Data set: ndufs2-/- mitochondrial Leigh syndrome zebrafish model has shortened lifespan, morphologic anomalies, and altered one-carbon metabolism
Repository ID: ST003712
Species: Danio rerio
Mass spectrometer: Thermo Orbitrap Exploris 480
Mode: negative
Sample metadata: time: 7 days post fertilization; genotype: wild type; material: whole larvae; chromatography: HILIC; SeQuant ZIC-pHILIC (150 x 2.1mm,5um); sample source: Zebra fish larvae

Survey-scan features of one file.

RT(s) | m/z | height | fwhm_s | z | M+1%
281 | 539.251 | 8.7e5 | 19 | - | -
281 | 279.040 | 5.9e5 | 13 | - | -
281 | 336.038 | 5.6e5 | 10 | - | -
281 | 302.977 | 2.2e5 | 11 | - | -
281 | 481.749 | 1.7e5 | 29 | - | -
281 | 84.959 | 1.6e5 | 16 | - | -
281 | 537.272 | 1.3e5 | 19 | - | -
283 | 368.981 | 1.5e6 | 7 | - | -
283 | 366.984 | 1.3e6 | 7 | - | -
283 | 294.078 | 7.3e5 | 17 | - | -
283 | 204.872 | 6.1e5 | 11 | - | -
283 | 166.916 | 5.6e5 | 7 | - | -
283 | 224.969 | 5.1e5 | 7 | - | -
283 | 370.978 | 5.1e5 | 7 | - | -
283 | 612.162 | 4.3e5 | 6 | - | -
283 | 369.976 | 3.8e5 | 7 | - | -
283 | 206.869 | 3.6e5 | 10 | - | -
283 | 168.913 | 3.5e5 | 7 | - | -
283 | 235.109 | 3.2e5 | 20 | - | -
283 | 717.103 | 2.9e5 | 13 | - | -
283 | 225.964 | 1.7e5 | 9 | - | -
283 | 458.091 | 1.6e5 | 19 | - | -
283 | 291.036 | 1.5e5 | 6 | - | -
283 | 371.973 | 1.3e5 | 7 | - | -
283 | 272.041 | 1.2e5 | 17 | - | -
284 | 376.088 | 2.1e6 | 21 | 1 | 17
284 | 392.062 | 5.9e5 | 21 | - | -
284 | 367.979 | 4.6e5 | 7 | - | -
284 | 338.035 | 4.0e5 | 11 | - | -
284 | 226.966 | 3.8e5 | 7 | - | -
284 | 192.892 | 2.9e5 | 11 | - | -
284 | 272.162 | 2.8e5 | 24 | - | -
284 | 228.976 | 1.7e5 | 10 | - | -
284 | 443.137 | 1.6e5 | 10 | - | -
284 | 171.020 | 1.5e5 | 63 | - | -
284 | 299.578 | 1.1e5 | 19 | - | -
286 | 85.005 | 2.0e6 | 16 | - | -
286 | 416.002 | 6.1e5 | 14 | - | -
286 | 116.026 | 3.2e5 | 183 | - | -
286 | 540.254 | 3.0e5 | 19 | - | -
